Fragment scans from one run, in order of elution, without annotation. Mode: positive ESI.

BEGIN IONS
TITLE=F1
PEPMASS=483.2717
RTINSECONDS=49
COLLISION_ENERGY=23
207.972 100
178.894 99
364.400 95
87.969 85
361.448 82
219.002 75
END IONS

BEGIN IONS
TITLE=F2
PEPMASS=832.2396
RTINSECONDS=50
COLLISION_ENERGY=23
355.070 100
299.063 28
221.085 22
239.096 15
429.090 13
149.045 12
281.053 11
228.966 9
401.020 8
209.262 8
END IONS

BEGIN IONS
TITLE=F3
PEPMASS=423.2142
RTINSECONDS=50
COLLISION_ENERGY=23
423.214 100
150.870 6
193.779 6
146.031 6
50.917 6
251.996 6
369.291 6
END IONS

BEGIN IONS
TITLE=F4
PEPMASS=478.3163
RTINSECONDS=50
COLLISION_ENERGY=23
332.346 100
399.193 93
76.034 89
405.378 87
175.853 85
99.086 85
132.870 81
279.694 80
96.007 80
214.028 77
252.204 77
END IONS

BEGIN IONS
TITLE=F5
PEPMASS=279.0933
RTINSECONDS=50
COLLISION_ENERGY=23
279.093 100
258.136 5
92.860 4
60.003 3
141.042 3
END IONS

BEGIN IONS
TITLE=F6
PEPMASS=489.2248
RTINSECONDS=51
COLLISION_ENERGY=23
489.225 100
85.922 7
289.772 5
127.152 5
87.988 5
162.111 5
END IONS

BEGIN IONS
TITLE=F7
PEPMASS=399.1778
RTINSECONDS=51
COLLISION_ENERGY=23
399.178 100
64.044 2
150.102 2
221.051 2
189.789 2
END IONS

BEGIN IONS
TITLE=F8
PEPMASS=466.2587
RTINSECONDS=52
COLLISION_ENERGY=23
202.089 100
269.747 65
104.078 59
102.066 50
96.026 48
184.797 48
END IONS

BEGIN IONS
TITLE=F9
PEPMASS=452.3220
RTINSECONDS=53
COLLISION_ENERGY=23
79.953 100
182.468 93
295.232 92
200.136 84
82.263 83
68.605 82
57.711 82
END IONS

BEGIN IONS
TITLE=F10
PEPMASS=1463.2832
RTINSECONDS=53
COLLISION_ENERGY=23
1033.045 100
296.910 97
421.257 86
789.921 85
871.723 84
974.511 81
190.153 80
END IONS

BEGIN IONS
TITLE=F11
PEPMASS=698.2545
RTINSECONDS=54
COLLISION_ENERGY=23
202.089 100
369.122 86
488.801 58
295.104 57
479.794 54
299.066 53
650.998 53
82.074 52
170.973 50
88.978 50
393.355 50
333.963 48
480.461 48
END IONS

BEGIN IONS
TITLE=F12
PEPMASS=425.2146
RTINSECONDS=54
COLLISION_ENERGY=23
425.215 100
228.958 40
228.973 29
73.935 17
112.048 16
152.184 15
END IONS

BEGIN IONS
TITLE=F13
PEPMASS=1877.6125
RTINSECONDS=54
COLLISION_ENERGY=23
202.066 100
228.961 94
228.972 63
1294.979 61
659.499 53
347.022 53
1750.971 49
162.292 46
282.523 42
END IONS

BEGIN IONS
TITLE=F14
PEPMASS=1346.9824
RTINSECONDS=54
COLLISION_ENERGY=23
228.968 100
202.089 43
554.322 31
368.972 30
682.878 28
END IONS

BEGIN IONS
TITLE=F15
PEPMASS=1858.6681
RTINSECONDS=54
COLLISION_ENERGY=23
202.089 100
799.759 71
1701.063 67
1176.183 61
1033.593 59
1560.831 58
1095.799 57
191.555 52
264.188 50
256.249 48
END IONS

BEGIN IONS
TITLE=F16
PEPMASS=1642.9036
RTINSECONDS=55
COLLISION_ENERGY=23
202.089 100
1176.002 74
866.414 69
1395.794 69
1255.689 68
231.290 65
526.745 63
898.061 62
883.704 61
1239.942 59
219.424 58
152.725 52
214.868 51
END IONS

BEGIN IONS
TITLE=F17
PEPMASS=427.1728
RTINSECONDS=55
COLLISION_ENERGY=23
427.173 100
228.968 23
177.885 18
236.267 17
248.862 16
113.848 16
150.849 16
127.000 15
165.066 15
END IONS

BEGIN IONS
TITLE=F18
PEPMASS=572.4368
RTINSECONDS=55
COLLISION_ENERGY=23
89.060 100
347.244 94
273.942 86
133.908 80
END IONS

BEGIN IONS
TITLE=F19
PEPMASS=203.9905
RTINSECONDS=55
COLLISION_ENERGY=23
203.991 100
88.978 22
52.921 15
176.019 15
193.047 14
END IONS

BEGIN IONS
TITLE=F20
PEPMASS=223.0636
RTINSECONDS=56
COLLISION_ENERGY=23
223.063 100
202.089 30
160.910 17
191.014 16
92.987 16
147.067 14
147.020 14
END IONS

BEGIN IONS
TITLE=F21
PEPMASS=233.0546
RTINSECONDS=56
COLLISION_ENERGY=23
233.054 100
202.066 38
88.978 24
145.099 17
END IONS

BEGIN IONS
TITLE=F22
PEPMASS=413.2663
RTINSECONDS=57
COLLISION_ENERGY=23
413.266 100
57.410 16
68.240 13
154.061 13
233.095 13
50.807 13
56.887 13
140.194 12
86.711 12
50.351 12
END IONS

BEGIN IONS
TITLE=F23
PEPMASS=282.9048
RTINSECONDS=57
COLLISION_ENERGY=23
190.113 100
50.051 86
END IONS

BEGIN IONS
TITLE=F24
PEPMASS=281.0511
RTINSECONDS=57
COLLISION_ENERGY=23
281.051 100
60.680 41
219.274 34
169.287 33
176.760 32
68.863 31
END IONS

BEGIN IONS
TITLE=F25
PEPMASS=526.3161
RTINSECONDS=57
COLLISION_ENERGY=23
468.184 100
355.185 95
90.935 91
309.063 87
END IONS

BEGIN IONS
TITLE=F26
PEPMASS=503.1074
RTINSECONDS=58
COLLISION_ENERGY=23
415.038 100
299.062 73
281.052 38
135.032 33
98.919 31
205.985 28
377.231 28
END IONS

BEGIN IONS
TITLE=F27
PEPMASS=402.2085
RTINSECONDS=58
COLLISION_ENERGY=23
202.089 100
63.027 57
180.151 53
127.988 51
320.988 50
375.365 50
342.791 50
347.733 49
78.966 48
END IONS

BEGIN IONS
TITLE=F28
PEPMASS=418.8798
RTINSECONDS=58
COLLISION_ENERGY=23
202.066 100
374.068 56
101.549 55
75.525 51
308.392 47
51.864 46
75.883 44
180.627 44
50.824 44
60.721 41
END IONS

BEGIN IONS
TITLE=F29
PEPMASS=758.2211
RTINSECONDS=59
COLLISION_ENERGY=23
299.062 100
429.088 59
503.107 56
415.036 47
355.070 46
281.051 44
359.029 39
239.095 25
221.085 21
149.045 14
341.018 12
225.043 12
202.089 9
167.056 8
295.105 8
758.223 6
475.001 6
197.139 6
333.245 6
324.962 5
146.105 5
147.911 5
369.122 5
120.902 5
540.848 5
END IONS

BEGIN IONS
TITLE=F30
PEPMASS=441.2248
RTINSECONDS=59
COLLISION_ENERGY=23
441.225 100
136.852 3
116.060 3
68.929 3
106.026 3
308.751 3
191.951 3
183.805 3
END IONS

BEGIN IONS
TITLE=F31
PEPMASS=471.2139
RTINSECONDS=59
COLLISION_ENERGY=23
471.212 100
271.732 14
368.806 14
61.886 14
424.886 14
END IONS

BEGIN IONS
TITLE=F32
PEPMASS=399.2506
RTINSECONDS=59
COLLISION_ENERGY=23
113.133 100
79.988 86
67.981 85
119.995 83
120.058 80
112.120 73
END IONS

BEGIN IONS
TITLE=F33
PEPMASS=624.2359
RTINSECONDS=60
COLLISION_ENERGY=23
314.579 100
91.254 95
107.626 92
301.513 91
299.586 90
88.978 90
557.324 90
92.436 89
80.616 88
103.125 84
121.355 81
79.284 81
END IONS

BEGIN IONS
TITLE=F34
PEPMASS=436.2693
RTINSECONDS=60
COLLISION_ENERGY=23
152.314 100
260.909 82
98.346 81
73.858 74
103.418 72
70.033 72
92.720 71
70.724 71
215.587 69
125.625 68
END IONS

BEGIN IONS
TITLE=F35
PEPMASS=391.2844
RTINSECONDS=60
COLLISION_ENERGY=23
228.961 100
250.911 85
54.954 84
183.929 81
293.073 79
58.031 75
111.984 75
56.985 69
END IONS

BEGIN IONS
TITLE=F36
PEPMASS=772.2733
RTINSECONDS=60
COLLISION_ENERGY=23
202.089 100
221.085 58
613.299 56
342.297 48
501.209 47
248.055 46
197.090 42
205.851 41
END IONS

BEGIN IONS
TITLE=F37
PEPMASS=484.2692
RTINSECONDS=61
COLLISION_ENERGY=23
484.275 100
202.089 40
349.418 20
55.037 20
143.085 20
56.029 20
257.939 20
212.762 19
END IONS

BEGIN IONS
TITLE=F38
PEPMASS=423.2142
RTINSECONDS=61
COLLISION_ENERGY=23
423.214 100
202.078 27
273.942 6
50.070 5
288.750 5
END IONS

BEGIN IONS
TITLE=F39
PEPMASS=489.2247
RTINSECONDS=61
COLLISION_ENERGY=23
489.225 100
202.078 28
203.082 7
81.021 6
280.272 6
174.784 6
288.989 5
455.118 5
296.958 5
265.207 5
END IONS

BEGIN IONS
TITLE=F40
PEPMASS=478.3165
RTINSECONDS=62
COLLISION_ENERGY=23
202.078 100
203.086 31
229.171 28
105.999 26
END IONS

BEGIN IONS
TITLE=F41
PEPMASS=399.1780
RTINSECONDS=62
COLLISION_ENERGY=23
399.178 100
202.078 11
134.485 2
61.640 2
65.803 2
223.978 2
END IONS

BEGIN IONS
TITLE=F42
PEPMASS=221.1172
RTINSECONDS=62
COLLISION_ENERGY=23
221.117 100
202.078 33
90.977 15
129.847 4
85.983 4
117.061 4
142.886 4
END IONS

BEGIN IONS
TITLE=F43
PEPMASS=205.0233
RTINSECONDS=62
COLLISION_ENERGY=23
205.023 100
202.078 59
88.978 20
140.106 12
80.892 12
46.950 11
57.895 10
END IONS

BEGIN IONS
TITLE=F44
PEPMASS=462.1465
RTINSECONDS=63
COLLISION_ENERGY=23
202.078 100
103.797 25
105.015 23
63.858 22
61.501 21
138.163 21
177.521 21
70.427 20
67.810 20
201.542 19
127.358 19
END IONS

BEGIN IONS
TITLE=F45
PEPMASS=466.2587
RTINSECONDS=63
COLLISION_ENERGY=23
202.078 100
88.978 27
83.088 20
53.010 19
107.939 19
159.888 18
176.861 18
400.692 18
378.020 17
END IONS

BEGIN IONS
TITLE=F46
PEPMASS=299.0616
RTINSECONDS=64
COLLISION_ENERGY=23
299.062 100
225.128 81
126.787 63
183.465 60
56.318 60
190.343 59
98.393 51
55.345 50
53.353 49
201.525 48
53.566 47
END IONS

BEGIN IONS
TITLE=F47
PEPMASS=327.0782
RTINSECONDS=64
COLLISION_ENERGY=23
327.078 100
132.093 23
105.094 22
166.144 21
64.039 20
END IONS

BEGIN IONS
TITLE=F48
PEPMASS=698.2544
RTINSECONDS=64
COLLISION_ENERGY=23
342.907 100
330.117 98
495.921 96
88.978 95
289.752 88
END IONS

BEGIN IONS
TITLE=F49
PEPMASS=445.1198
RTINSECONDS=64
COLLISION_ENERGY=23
116.014 100
337.757 90
253.227 84
53.051 79
246.077 79
END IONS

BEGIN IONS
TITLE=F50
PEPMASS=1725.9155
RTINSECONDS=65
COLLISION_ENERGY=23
415.261 100
680.140 100
998.566 97
973.124 95
172.560 93
284.925 88
973.253 88
413.098 87
418.235 85
425.767 83
END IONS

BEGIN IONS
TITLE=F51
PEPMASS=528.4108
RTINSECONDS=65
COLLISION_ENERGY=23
228.960 100
228.974 93
104.963 55
334.892 54
416.663 53
91.014 51
63.082 51
END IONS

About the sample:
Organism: Homo sapiens
MS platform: Thermo Orbitrap Exploris 240
Material: cultured fibroblast cells
Strain: HFF-hTERT fibroblasts
Treatment: mock infection
Time: 24 hours post infection
Run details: sample source: Primary human fibroblast cells (HFF); infection status: Uninfected
Study: Measuring PC synthesis via Land Cycle in HCMV infected fibroblasts using labeled LPC(17:0).
